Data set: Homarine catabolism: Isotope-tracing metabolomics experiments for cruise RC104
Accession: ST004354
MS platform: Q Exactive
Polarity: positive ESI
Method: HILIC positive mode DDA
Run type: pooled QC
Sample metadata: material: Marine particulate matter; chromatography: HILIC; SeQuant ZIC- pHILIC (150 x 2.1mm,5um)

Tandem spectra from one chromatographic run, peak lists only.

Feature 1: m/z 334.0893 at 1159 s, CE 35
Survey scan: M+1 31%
288.0575 <100>
306.0682 <74>
311.0723 <20>
329.0841 <12>
286.0420 <8>
270.0468 <6>
95.0862 <5>
246.0108 <5>
129.8933 <5>
130.1055 <5>

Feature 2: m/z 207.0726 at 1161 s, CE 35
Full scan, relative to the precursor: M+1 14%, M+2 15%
143.0301 <100>
161.0406 <24>
100.0247 <23>
118.0351 <21>
166.0462 <14>
120.0143 <11>
127.1125 <7>
141.0508 <7>

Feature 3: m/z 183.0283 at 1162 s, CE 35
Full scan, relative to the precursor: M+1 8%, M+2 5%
155.0068 <100>
136.9963 <78>
178.0227 <56>
160.0122 <33>
183.0282 <5>
154.0101 <5>
160.0621 <5>

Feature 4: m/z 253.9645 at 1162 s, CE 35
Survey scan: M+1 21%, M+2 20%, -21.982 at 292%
230.9486 <100>
212.9382 <88>
253.9645 <27>
248.9465 <20>

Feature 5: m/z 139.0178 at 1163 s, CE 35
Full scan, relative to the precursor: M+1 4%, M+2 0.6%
56.9655 <100>
97.9918 <13>
116.0021 <9>
134.0124 <7>
56.9959 <4>

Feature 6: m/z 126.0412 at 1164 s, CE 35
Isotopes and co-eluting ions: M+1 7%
102.0223 <100>
103.0256 <81>
120.0327 <75>
121.0358 <65>
121.0152 <32>
85.0516 <22>
101.0256 <21>
119.0358 <14>
103.0193 <14>
126.0416 <13>

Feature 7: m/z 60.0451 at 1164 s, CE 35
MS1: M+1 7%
60.0452 <100>
60.0645 <38>

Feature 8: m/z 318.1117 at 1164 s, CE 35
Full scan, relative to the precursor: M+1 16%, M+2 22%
313.1066 <100>
295.0960 <76>
290.0906 <76>
248.0437 <53>
254.0333 <27>
318.1123 <23>
270.0645 <21>
288.0750 <18>
272.0439 <18>
272.0799 <17>

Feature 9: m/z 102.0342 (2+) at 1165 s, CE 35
60.9584 <100>
79.0185 <66>
56.9656 <56>
88.0237 <53>
74.0972 <37>
97.0080 <36>
67.5106 <15>
90.5263 <13>
74.0607 <13>
120.0237 <13>

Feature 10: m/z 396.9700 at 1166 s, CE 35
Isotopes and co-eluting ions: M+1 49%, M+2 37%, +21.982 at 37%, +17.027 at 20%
216.1884 <100>
192.9896 <79>
216.0054 <65>
210.9999 <57>
234.0158 <47>
216.1752 <43>
301.9980 <36>
370.8979 <27>
379.8978 <24>
139.9854 <18>

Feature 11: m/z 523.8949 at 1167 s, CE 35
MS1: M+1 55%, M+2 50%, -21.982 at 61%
272.9620 <100>
372.2027 <15>
501.8200 <14>
228.1904 <13>
305.2746 <12>
215.7688 <12>
55.0567 <11>

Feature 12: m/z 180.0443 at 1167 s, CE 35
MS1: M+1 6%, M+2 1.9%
56.9656 <100>
134.0125 <94>
116.0022 <93>
97.9918 <66>
152.0229 <18>
157.0285 <14>
139.0178 <7>
153.0095 <6>
134.9988 <5>

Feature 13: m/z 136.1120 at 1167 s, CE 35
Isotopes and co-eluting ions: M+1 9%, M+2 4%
136.1121 <100>
121.0888 <2>

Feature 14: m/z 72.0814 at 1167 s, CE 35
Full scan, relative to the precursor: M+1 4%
72.0815 <100>
55.0550 <10>
57.0581 <3>

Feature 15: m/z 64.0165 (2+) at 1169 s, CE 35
90.8781 <100>
100.1692 <88>
61.3147 <85>
72.6399 <82>
72.5098 <82>
73.4511 <80>
52.2827 <78>
87.5128 <77>
96.8713 <72>
94.9569 <72>

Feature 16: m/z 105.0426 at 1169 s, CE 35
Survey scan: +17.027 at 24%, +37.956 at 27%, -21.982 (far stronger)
95.0497 <100>
92.9985 <87>
67.9751 <85>
100.1368 <81>
51.8963 <81>

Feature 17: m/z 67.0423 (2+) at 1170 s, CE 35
67.0424 <100>
109.7712 <61>
123.6404 <56>
103.1722 <55>
105.5829 <54>
56.7858 <53>
52.0605 <53>
91.6341 <53>
72.7324 <52>
87.7542 <51>

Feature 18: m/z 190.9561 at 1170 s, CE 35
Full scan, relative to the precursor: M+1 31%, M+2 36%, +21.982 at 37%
190.9563 <100>
116.0710 <7>
108.9050 <6>
139.0741 <6>
59.0499 <6>
82.9786 <6>
170.2059 <5>
75.9853 <5>
117.0340 <5>
57.0356 <5>

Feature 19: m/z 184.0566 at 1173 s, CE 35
156.0078 <100>
137.9974 <84>
161.0407 <64>
179.0237 <54>
155.0067 <39>
117.0511 <34>
161.0135 <31>
135.0615 <31>
136.9964 <30>
118.0349 <24>

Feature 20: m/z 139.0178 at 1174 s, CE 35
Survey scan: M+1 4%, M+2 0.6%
56.9656 <100>
116.0020 <22>
97.9916 <19>
134.0124 <11>
70.0980 <8>
69.9869 <8>
116.1242 <7>

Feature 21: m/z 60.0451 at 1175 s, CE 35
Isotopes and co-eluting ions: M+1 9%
60.0452 <100>
60.0645 <26>

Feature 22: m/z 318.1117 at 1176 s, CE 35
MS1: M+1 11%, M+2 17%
313.1064 <100>
290.0905 <75>
295.0957 <75>
248.0436 <49>
270.0646 <22>
254.0328 <22>
272.0799 <20>
288.0748 <17>
272.0436 <16>
230.0333 <15>

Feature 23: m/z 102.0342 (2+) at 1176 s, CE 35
60.9584 <100>
97.0080 <62>
79.0185 <53>
56.9655 <44>
88.0237 <31>
74.0971 <28>
74.0607 <22>
120.0239 <18>
67.5106 <14>
76.5157 <10>

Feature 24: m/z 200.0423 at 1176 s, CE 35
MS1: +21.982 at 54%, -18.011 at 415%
177.0265 <100>
154.0101 <93>
159.0154 <88>
135.9996 <73>
150.9765 <71>
194.9866 <67>
152.9742 <34>
176.9801 <32>
132.9660 <25>
153.0095 <22>

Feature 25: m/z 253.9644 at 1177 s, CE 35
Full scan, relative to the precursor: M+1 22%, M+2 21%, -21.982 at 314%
230.9487 <100>
212.9383 <96>
248.9468 <37>
253.9647 <16>

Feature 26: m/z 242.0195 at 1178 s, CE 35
195.9878 <100>
213.9988 <94>
214.8745 <79>
218.9665 <62>
219.0040 <52>
237.0148 <45>
236.9477 <34>
194.9879 <27>
212.9983 <23>
213.9892 <16>

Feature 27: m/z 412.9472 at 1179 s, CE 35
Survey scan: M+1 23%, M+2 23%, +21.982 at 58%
216.1395 <100>
252.9778 <35>
208.9668 <24>
272.9625 <16>
275.9927 <14>
293.9588 <11>

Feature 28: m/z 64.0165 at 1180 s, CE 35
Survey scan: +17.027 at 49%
56.0486 <100>
52.8888 <88>
53.4344 <87>
60.8590 <85>
51.5866 <84>
53.2654 <82>

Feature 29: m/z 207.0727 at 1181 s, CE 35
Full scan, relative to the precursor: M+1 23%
143.0301 <100>
198.9711 <39>
118.0351 <38>
100.0248 <29>
161.0402 <24>
67.0323 <17>
57.0061 <16>
90.9616 <14>

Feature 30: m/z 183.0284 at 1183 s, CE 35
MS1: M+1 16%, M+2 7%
155.0068 <100>
136.9964 <80>
178.0228 <49>
160.0123 <32>
154.0102 <6>
118.9860 <4>

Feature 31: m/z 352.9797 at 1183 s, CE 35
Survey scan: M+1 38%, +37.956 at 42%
192.9890 <100>
216.0051 <70>
211.0003 <69>
234.0157 <66>
326.8865 <51>
239.0210 <27>
111.9316 <20>
226.9455 <19>
75.8898 <18>
192.2198 <18>

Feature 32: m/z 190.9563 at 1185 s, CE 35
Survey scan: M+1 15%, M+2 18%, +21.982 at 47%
190.9563 <100>
91.1153 <5>
116.0713 <4>
86.9110 <4>
67.0701 <4>
107.1454 <4>
120.1341 <4>

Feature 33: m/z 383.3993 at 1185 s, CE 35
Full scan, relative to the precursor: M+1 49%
266.9579 <100>
282.9348 <53>
267.9579 <51>
290.9237 <42>
209.0358 <42>
307.9381 <39>
100.0303 <38>
287.2614 <37>
340.3547 <37>
308.9363 <36>

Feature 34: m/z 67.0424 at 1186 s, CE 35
67.0423 <100>
55.0958 <50>
59.9527 <48>
51.2369 <46>
59.2714 <46>
62.8266 <45>
58.3852 <41>
54.2794 <38>

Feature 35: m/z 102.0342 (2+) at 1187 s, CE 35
60.9584 <100>
97.0081 <67>
79.0185 <54>
56.9656 <47>
88.0237 <32>
74.0971 <23>
74.0607 <17>
67.5106 <14>
120.0238 <13>
58.0659 <9>

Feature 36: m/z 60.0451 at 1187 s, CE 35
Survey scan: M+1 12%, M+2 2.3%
60.0451 <100>
60.0645 <23>

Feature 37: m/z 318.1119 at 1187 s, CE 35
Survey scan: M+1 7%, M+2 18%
313.1066 <100>
290.0906 <82>
295.0961 <73>
248.0439 <46>
254.0334 <28>
272.0800 <18>
272.0437 <18>
270.0646 <17>
288.0748 <15>
230.0335 <13>

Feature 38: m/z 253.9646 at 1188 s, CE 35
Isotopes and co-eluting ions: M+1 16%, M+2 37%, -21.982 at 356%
230.9488 <100>
212.9383 <97>
248.9468 <43>
218.7629 <15>
253.9647 <13>

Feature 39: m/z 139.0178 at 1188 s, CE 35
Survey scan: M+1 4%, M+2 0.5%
56.9656 <100>
116.0022 <28>
97.9918 <18>
134.0127 <15>
86.9483 <9>
111.0955 <8>
72.8973 <8>
115.0150 <8>
72.8791 <7>

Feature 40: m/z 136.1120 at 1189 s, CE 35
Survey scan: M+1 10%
136.1121 <100>
121.0889 <2>

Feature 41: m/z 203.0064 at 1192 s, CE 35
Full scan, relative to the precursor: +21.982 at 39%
179.9904 <100>
198.0014 <87>
197.9915 <58>
100.0249 <48>
174.9855 <47>
128.9537 <42>
156.9749 <41>
118.0351 <25>
179.9812 <20>
161.0962 <16>

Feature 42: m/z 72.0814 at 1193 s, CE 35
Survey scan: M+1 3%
72.0815 <100>
55.0550 <16>
57.0581 <5>

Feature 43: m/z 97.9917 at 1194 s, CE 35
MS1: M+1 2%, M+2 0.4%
56.9656 <100>

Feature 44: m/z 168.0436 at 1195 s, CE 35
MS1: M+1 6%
145.0277 <100>
102.0223 <75>
120.0327 <61>
163.0382 <33>
122.0119 <31>
140.0223 <13>
168.0433 <8>
84.0119 <7>
163.0201 <7>
143.0486 <5>

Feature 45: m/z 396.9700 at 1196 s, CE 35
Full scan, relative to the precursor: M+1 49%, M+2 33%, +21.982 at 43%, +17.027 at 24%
216.0055 <100>
192.9894 <99>
211.0004 <95>
234.0163 <63>
370.8968 <55>
226.9426 <47>
379.2047 <41>
82.8825 <40>
341.7243 <36>
262.1887 <34>

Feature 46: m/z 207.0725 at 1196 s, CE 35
143.0303 <100>
198.9713 <49>
118.0354 <39>
100.0248 <25>
157.9493 <18>
122.9886 <17>
59.9272 <17>
154.9367 <17>
99.9942 <16>
135.0691 <16>

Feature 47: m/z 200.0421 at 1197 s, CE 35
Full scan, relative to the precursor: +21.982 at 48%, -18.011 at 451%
177.0263 <100>
159.0157 <65>
154.0103 <57>
150.9767 <51>
135.9996 <47>
194.9862 <44>
152.9740 <27>
176.9806 <20>
176.9515 <15>
132.9660 <13>

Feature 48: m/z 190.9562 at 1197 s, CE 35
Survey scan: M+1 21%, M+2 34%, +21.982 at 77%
190.9563 <100>
117.0741 <5>
108.9051 <5>
138.0862 <4>

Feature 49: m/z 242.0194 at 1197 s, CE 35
195.9877 <100>
213.9986 <100>
218.9665 <54>
219.0039 <46>
237.0153 <39>
236.9484 <35>
194.9874 <29>
212.9978 <26>
213.9890 <23>
236.9668 <16>

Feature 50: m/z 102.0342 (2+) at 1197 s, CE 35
60.9584 <100>
97.0081 <79>
79.0185 <43>
56.9656 <43>
88.0238 <36>
74.0972 <30>
74.0608 <23>
67.5106 <20>
120.0241 <17>
76.5158 <13>

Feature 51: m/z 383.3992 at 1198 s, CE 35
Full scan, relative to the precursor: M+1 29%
266.9576 <100>
282.9352 <59>
308.9344 <54>
290.9246 <45>
307.9366 <44>
191.1806 <44>
289.9736 <39>
305.9515 <37>
175.1888 <36>
349.0802 <32>

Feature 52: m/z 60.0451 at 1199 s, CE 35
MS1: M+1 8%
60.0451 <100>
60.0645 <19>

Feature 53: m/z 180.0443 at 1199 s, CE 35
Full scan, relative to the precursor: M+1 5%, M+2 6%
153.0094 <100>
134.9989 <88>
176.0254 <50>
158.0149 <33>
116.9886 <5>

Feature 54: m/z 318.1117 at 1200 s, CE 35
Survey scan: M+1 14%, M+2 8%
313.1064 <100>
290.0904 <76>
295.0958 <67>
248.0437 <39>
254.0331 <23>
270.0643 <18>
318.1122 <13>
272.0800 <12>
230.0332 <12>
272.0443 <12>

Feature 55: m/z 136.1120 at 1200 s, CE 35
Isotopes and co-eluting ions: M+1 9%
136.1121 <100>
121.0888 <2>

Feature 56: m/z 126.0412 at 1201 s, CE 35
121.0152 <100>
102.0224 <99>
103.0257 <88>
120.0327 <84>
101.0255 <77>
119.0359 <56>
121.0360 <54>
103.0194 <22>
120.0144 <21>
85.0515 <20>

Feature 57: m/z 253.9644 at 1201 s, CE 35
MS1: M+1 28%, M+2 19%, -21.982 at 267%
230.9489 <100>
212.9384 <98>
248.9471 <44>
214.8583 <22>
214.8452 <14>
253.9653 <13>

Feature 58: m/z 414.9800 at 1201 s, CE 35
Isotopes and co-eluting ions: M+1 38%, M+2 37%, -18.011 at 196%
251.9804 <100>
119.0859 <93>
274.9590 <52>
69.9501 <42>
67.0060 <40>
408.3960 <39>
286.8747 <36>
329.2762 <36>
226.9536 <35>
274.9961 <35>

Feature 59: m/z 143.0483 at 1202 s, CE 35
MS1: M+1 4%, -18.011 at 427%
120.0238 <100>
97.0081 <24>
120.0328 <21>
137.9982 <21>
102.0224 <15>
118.0352 <14>
60.9584 <10>
100.1125 <10>
138.0343 <10>
136.0458 <9>

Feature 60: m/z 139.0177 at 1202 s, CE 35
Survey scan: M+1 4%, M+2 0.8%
56.9656 <100>
116.0023 <32>
97.9918 <22>
134.0128 <20>
66.8992 <9>

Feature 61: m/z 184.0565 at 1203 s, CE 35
156.0078 <100>
137.9974 <89>
161.0407 <73>
179.0238 <48>
155.0070 <40>
117.0512 <39>
136.9963 <32>
161.0135 <29>
135.0614 <29>
118.0352 <27>

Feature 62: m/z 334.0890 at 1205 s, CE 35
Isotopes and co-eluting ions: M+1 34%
288.0574 <100>
306.0681 <86>
286.0411 <8>
329.0851 <8>
311.0733 <8>
304.0527 <7>
270.0491 <6>
81.0707 <6>
168.1886 <5>
148.8553 <5>

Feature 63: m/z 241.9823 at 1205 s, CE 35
195.9877 <100>
213.9986 <90>
218.9665 <51>
237.0148 <47>
219.0036 <46>
212.9981 <26>
236.9471 <18>
213.9891 <14>
194.9873 <14>
236.9680 <13>

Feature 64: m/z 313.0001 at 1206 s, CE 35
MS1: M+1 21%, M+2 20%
91.0548 <100>
176.0255 <76>
158.0150 <58>
289.9402 <38>
220.0168 <37>
153.0097 <35>
149.0235 <33>
199.0414 <32>
134.9991 <31>
304.9173 <26>

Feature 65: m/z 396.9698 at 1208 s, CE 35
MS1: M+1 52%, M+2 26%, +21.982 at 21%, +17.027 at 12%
214.0383 <100>
214.0254 <27>
211.0003 <24>
192.9895 <24>
370.8973 <19>
234.0164 <17>
239.0215 <16>
216.0048 <14>
380.6574 <11>
370.8737 <10>

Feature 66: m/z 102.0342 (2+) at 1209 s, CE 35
60.9584 <100>
97.0080 <90>
56.9656 <45>
79.0185 <41>
88.0237 <36>
74.0971 <29>
74.0606 <20>
120.0237 <20>
67.5105 <14>
76.5158 <12>

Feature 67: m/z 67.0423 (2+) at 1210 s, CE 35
83.8057 <100>
59.2195 <98>
90.7443 <97>
72.6595 <97>
72.7394 <92>
95.1779 <88>
81.9739 <87>
89.8022 <87>
90.5447 <79>
98.0834 <77>

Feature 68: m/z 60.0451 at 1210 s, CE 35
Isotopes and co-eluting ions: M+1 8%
60.0451 <100>
60.0645 <16>

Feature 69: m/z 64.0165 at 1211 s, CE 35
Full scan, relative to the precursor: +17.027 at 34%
64.0189 <100>
62.1999 <98>
50.9199 <81>
50.9212 <80>

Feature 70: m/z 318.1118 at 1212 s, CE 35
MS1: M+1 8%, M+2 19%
313.1062 <100>
295.0957 <78>
290.0903 <76>
248.0436 <44>
254.0327 <26>
288.0748 <22>
270.0641 <21>
272.0796 <17>
318.1120 <16>
230.0333 <14>

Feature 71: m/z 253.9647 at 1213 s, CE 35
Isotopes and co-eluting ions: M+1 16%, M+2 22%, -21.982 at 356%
230.9487 <100>
212.9383 <98>
248.9469 <35>
253.9642 <14>

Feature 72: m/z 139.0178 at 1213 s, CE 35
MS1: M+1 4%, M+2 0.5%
56.9656 <100>
116.0022 <22>
134.0128 <20>
97.9918 <17>
124.9789 <8>
111.0926 <7>
76.0195 <7>
97.1173 <7>
76.0819 <6>
83.0868 <6>

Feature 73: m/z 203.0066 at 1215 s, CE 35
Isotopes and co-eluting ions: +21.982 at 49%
179.9907 <100>
198.0013 <73>
197.9916 <57>
128.9536 <45>
100.0247 <39>
174.9853 <34>
156.9746 <31>
179.9814 <26>
118.0350 <24>
161.0961 <23>

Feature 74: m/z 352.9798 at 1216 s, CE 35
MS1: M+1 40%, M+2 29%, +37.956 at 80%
192.9897 <100>
211.0000 <76>
216.0058 <60>
234.0159 <54>
326.8854 <30>
219.8710 <26>
219.8586 <21>
239.0208 <16>
131.1421 <14>
299.2928 <13>

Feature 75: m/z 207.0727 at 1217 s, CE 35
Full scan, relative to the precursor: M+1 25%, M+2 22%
143.0303 <100>
198.9706 <42>
100.0248 <25>
161.0408 <22>
118.0353 <21>
75.9377 <19>
162.9286 <16>
179.0064 <15>
117.8436 <14>

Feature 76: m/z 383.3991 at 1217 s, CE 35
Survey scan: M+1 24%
266.9572 <100>
308.9344 <56>
248.9477 <47>
290.9231 <41>
267.9573 <36>
134.0348 <28>
282.9347 <28>
207.0740 <27>
186.9215 <27>
100.0681 <26>

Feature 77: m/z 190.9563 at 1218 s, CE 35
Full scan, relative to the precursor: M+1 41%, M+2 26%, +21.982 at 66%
190.9565 <100>
159.1304 <4>
138.8638 <4>
117.0742 <4>
72.9082 <3>

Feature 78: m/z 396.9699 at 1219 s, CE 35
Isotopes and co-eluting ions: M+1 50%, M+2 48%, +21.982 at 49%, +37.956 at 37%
216.0564 <100>
211.0001 <34>
192.9895 <30>
216.0056 <26>
326.8868 <26>
299.1274 <18>
380.0855 <18>
370.8991 <16>
201.9119 <14>
198.1939 <13>

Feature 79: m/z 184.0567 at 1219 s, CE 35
156.0078 <100>
137.9975 <94>
161.0409 <60>
179.0241 <49>
155.0068 <44>
117.0511 <42>
161.0134 <38>
135.0616 <33>
118.0353 <30>
136.0456 <30>

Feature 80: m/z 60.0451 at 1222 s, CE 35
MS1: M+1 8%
60.0451 <100>
60.0645 <13>

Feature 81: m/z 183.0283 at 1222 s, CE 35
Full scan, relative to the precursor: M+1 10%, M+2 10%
155.0067 <100>
136.9963 <83>
178.0227 <50>
160.0122 <29>
154.0102 <5>

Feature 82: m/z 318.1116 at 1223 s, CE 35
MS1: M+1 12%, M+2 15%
313.1064 <100>
295.0958 <83>
290.0904 <82>
248.0439 <37>
214.1269 <29>
254.0330 <28>
270.0646 <20>
272.0803 <20>
272.0436 <17>
288.0751 <17>

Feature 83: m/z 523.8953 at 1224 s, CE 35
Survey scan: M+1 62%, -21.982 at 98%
272.9620 <100>
508.6516 <23>
331.8805 <23>
87.0841 <22>
61.9280 <20>
156.1175 <20>
63.0269 <19>
206.1992 <19>
72.9380 <18>
115.1488 <17>

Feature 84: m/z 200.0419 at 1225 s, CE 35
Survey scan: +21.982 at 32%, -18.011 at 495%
177.0266 <100>
154.0101 <71>
159.0159 <68>
194.9863 <52>
135.9996 <50>
150.9762 <39>
132.9660 <24>
152.9736 <21>
135.9917 <19>
176.9802 <19>

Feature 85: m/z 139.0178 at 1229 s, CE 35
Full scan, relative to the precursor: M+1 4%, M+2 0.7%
56.9656 <100>
116.0022 <25>
97.9919 <25>
134.0124 <22>
72.9626 <11>
69.9536 <10>
53.0256 <9>
72.9222 <9>
61.9669 <9>
54.8972 <8>

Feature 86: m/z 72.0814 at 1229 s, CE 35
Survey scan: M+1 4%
72.0815 <100>
55.0550 <15>
57.0581 <5>

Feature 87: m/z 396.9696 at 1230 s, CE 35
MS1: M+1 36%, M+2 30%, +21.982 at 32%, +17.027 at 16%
192.9893 <100>
326.8864 <81>
216.0053 <80>
211.0001 <64>
234.0157 <56>
370.8980 <46>
77.9914 <33>
64.0267 <33>
134.8546 <32>
389.6848 <31>

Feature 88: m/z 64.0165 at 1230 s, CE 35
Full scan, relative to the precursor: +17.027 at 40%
57.0122 <100>
51.8218 <90>

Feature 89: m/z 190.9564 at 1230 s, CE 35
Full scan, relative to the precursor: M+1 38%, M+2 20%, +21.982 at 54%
190.9564 <100>
124.0477 <4>
97.0911 <4>
86.1105 <4>
77.0662 <3>

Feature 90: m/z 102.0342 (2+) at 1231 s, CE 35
60.9584 <100>
97.0081 <64>
79.0185 <53>
56.9656 <27>
74.0607 <23>
74.0971 <22>
88.0236 <21>
67.5106 <14>
120.0239 <12>
58.0659 <7>

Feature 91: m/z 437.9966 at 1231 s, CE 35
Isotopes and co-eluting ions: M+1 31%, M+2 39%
274.9598 <100>
220.0202 <62>
351.1116 <24>
182.7997 <24>
203.9729 <23>
204.2199 <22>
70.0983 <21>
73.9710 <21>
193.7804 <20>
141.8901 <19>

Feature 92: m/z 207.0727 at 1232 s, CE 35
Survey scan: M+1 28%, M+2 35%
143.0302 <100>
198.9708 <36>
161.0406 <35>
100.0248 <24>
166.0463 <21>
118.0350 <18>
180.9603 <17>
137.1127 <14>
95.8584 <14>
95.0398 <13>

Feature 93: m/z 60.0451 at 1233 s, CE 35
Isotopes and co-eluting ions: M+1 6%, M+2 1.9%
60.0451 <100>
60.0815 <1>
60.0673 <1>

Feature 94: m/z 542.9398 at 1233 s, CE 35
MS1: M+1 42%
300.3639 <100>
424.0177 <100>
88.9237 <90>
286.7964 <89>
375.3621 <88>
89.0018 <84>
179.0833 <82>
137.0172 <81>
200.8251 <76>
82.9751 <75>

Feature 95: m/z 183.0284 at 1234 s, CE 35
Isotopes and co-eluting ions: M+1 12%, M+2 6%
155.0069 <100>
136.9964 <75>
178.0228 <50>
160.0123 <30>
154.0102 <4>

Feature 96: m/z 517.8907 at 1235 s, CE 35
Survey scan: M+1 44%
64.3501 <100>
119.8023 <93>
62.0941 <90>
266.9569 <84>
69.8220 <81>
64.3520 <79>
67.4850 <76>
133.3802 <75>
59.6538 <75>
51.1447 <69>

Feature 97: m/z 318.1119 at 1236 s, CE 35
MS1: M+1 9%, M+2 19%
313.1064 <100>
290.0903 <75>
295.0959 <74>
248.0438 <51>
254.0331 <24>
270.0645 <20>
272.0436 <18>
288.0746 <17>
272.0799 <15>
230.0334 <12>

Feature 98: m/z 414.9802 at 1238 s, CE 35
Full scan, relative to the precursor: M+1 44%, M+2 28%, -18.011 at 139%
119.0857 <100>
251.9806 <97>
274.9963 <86>
344.8820 <67>
271.7733 <58>
66.9074 <55>
192.0644 <53>
340.7363 <52>
205.2360 <50>
55.0823 <48>

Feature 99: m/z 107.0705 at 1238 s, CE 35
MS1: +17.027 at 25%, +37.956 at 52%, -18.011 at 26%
91.0546 <100>
58.0498 <89>
78.8962 <85>
96.8972 <83>
75.0152 <80>
51.9555 <67>

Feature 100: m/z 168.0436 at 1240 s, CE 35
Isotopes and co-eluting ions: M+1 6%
145.0278 <100>
102.0224 <81>
120.0327 <73>
163.0383 <35>
122.0119 <33>
140.0224 <17>
168.0437 <9>
84.0119 <8>
125.0381 <6>
143.0487 <5>

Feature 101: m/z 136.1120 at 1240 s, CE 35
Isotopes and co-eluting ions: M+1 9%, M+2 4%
136.1121 <100>
121.0889 <2>

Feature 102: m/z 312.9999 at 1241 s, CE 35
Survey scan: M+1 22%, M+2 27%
91.0547 <100>
176.0253 <97>
158.0148 <85>
286.9060 <62>
153.0095 <46>
220.2316 <44>
289.9397 <44>
304.9164 <43>
149.0235 <41>
134.9991 <41>

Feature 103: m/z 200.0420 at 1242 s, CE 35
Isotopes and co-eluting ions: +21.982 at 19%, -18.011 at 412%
177.0262 <100>
154.0102 <56>
135.9996 <54>
194.9868 <52>
150.9765 <50>
159.0155 <47>
134.9990 <17>
176.9513 <17>
176.9809 <16>
132.9661 <16>

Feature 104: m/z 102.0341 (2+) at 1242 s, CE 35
60.9584 <100>
97.0080 <69>
79.0185 <39>
56.9655 <34>
88.0237 <34>
74.0607 <19>
74.0971 <19>
120.0238 <14>
76.5157 <12>
67.5105 <11>

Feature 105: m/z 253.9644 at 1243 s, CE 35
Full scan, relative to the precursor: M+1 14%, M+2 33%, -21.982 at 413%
230.9487 <100>
212.9382 <78>
248.9469 <30>
253.9653 <12>

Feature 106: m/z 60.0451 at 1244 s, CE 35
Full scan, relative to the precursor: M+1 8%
60.0451 <100>
60.0815 <1>

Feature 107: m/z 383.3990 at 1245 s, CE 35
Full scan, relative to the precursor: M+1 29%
266.9577 <100>
308.9340 <64>
290.9254 <63>
248.9478 <41>
69.9335 <39>
193.1339 <37>
308.9153 <35>
357.3259 <35>
254.9606 <35>
359.8222 <34>

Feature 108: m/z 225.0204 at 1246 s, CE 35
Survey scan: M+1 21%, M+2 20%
176.0255 <100>
158.0149 <71>
153.0095 <69>
134.9990 <62>
96.0812 <15>
199.0414 <14>
208.1810 <11>
181.0311 <10>
218.0391 <8>
179.0057 <6>

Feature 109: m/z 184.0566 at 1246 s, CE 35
156.0077 <100>
137.9973 <83>
161.0406 <65>
179.0238 <52>
117.0511 <39>
161.0132 <39>
155.0068 <35>
136.9965 <33>
118.0353 <32>
135.0614 <32>

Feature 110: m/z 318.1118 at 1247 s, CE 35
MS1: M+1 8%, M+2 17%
313.1063 <100>
290.0904 <68>
295.0959 <68>
248.0436 <41>
254.0331 <23>
214.2310 <22>
288.0746 <19>
270.0642 <17>
272.0436 <15>
272.0798 <13>

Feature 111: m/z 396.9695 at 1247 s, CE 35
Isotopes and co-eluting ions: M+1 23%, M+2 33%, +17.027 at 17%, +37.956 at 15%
219.1140 <100>
192.9893 <62>
211.0004 <45>
216.0050 <34>
370.8987 <32>
326.8868 <27>
234.0157 <26>
393.7716 <25>
316.1842 <24>
99.1014 <23>

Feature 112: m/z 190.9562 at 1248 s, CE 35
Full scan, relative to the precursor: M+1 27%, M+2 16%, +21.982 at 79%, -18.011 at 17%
190.9564 <100>
172.9458 <4>
148.1119 <4>
150.0829 <4>
103.8712 <4>
61.9157 <4>
114.0711 <4>
141.0014 <3>

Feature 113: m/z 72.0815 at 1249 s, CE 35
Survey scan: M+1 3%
72.0814 <100>
55.0550 <14>
57.0581 <5>

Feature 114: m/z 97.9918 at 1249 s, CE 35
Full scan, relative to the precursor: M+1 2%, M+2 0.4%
56.9655 <100>

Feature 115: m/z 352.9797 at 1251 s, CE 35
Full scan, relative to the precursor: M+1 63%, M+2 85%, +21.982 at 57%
216.1378 <100>
216.0053 <72>
192.9894 <71>
210.9996 <61>
234.0159 <51>
239.0214 <30>
326.8851 <28>
318.3640 <13>
214.0112 <13>
226.0733 <11>

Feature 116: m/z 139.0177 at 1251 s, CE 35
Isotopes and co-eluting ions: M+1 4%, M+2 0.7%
56.9655 <100>
116.0022 <20>
97.9918 <19>
134.0124 <19>
73.1028 <8>
72.9990 <8>
73.0753 <7>
129.0890 <6>

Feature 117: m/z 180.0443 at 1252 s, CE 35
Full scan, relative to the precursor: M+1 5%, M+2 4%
153.0094 <100>
134.9989 <85>
176.0254 <51>
158.0148 <31>
116.9885 <5>

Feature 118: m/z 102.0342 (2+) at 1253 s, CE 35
60.9584 <100>
97.0080 <77>
56.9656 <48>
79.0185 <48>
88.0237 <36>
74.0971 <25>
120.0239 <22>
74.0607 <18>
67.5106 <15>
90.5264 <10>
